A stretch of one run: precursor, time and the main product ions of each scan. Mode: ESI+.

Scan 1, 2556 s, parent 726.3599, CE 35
top (60-100%) at m/z 613.503	627.503.
mid (5-25%) at m/z 294.157	315.198	320.067	369.380	389.196	432.256	433.463	523.763	549.768	557.510	561.766	596.454	606.153	609.410	614.490	628.412	631.598	658.564	707.286	708.424.
low (0-5%) at m/z 405.033	597.602	611.751	664.826	679.513	694.610.

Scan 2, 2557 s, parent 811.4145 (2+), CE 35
top (60-100%) at m/z 736.287	737.062.
high (25-60%) at m/z 679.827	680.489	788.137.
mid (5-25%) at m/z 666.117	722.656	727.731	788.936	793.466	801.673	1065.390	1066.368	1164.525	1165.593	1221.630	1222.588.
low (0-5%) at m/z 439.176	538.202	666.900	681.407	723.514	728.461	780.191	994.396	995.438	1067.499	1166.591.

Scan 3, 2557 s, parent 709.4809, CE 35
top (60-100%) at m/z 597.506.
mid (5-25%) at m/z 596.796	611.375	691.369.
low (0-5%) at m/z 561.454.

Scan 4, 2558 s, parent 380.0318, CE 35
top (60-100%) at m/z 311.945.

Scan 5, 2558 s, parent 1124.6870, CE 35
top (60-100%) at m/z 1065.675	1066.615.
high (25-60%) at m/z 1106.652.
mid (5-25%) at m/z 994.553	995.696	1105.688.
low (0-5%) at m/z 863.584	898.468	899.508	1037.606	1038.651	1095.625	1096.734.

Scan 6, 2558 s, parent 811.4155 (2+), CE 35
top (60-100%) at m/z 736.642.
high (25-60%) at m/z 680.085.
mid (5-25%) at m/z 666.183	680.855	722.732	737.407	787.826	788.583	793.286	1065.491	1164.600	1165.604	1221.632.
low (0-5%) at m/z 308.137	723.642	727.950	793.979	802.086	994.465	995.563	1066.531	1166.650	1222.575	1223.679.

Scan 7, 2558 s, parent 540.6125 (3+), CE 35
top (60-100%) at m/z 340.318.
mid (5-25%) at m/z 283.362	300.376.
low (0-5%) at m/z 366.271.

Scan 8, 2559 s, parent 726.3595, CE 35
top (60-100%) at m/z 613.394	627.541.
high (25-60%) at m/z 612.658	628.566	707.214.
mid (5-25%) at m/z 213.272	229.206	272.776	333.254	334.119	371.320	389.432	415.150	424.895	451.447	457.671	469.071	515.620	527.456	584.584	596.198	609.332	631.484	654.326	685.443	708.573	709.313.
low (0-5%) at m/z 313.284.

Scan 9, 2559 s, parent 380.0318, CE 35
top (60-100%) at m/z 311.923.

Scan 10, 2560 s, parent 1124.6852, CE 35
top (60-100%) at m/z 1065.727	1066.667.
mid (5-25%) at m/z 994.588	995.679	1105.703	1106.692.
low (0-5%) at m/z 863.485	1037.663	1038.696	1095.626	1096.742.

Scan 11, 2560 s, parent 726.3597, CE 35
top (60-100%) at m/z 613.485	627.348.
high (25-60%) at m/z 707.437.
mid (5-25%) at m/z 265.269	333.021	337.236	371.722	431.661	458.978	469.300	470.142	553.208	558.289	564.111	585.413	595.111	596.841	603.344	604.332	605.862	609.365	614.461	628.466	634.306	645.504	690.265	708.391	709.453.

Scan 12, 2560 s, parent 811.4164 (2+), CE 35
top (60-100%) at m/z 736.667.
high (25-60%) at m/z 680.112.
mid (5-25%) at m/z 666.128	681.009	722.941	727.833	737.444	788.016	788.652	793.109	794.043	801.747	1065.459	1066.497	1164.578	1165.565	1222.591.
low (0-5%) at m/z 308.200	538.320	667.031	728.635	994.370	995.413	1166.492	1221.561	1223.602.

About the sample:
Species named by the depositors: Brassica oleracea var. capitata
MS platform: LTQ-FT (Thermo Fisher Scientific)
Sample: tissue: leaf; organism: Brassica oleracea var. capitata; cultivar: Kanroku
Title: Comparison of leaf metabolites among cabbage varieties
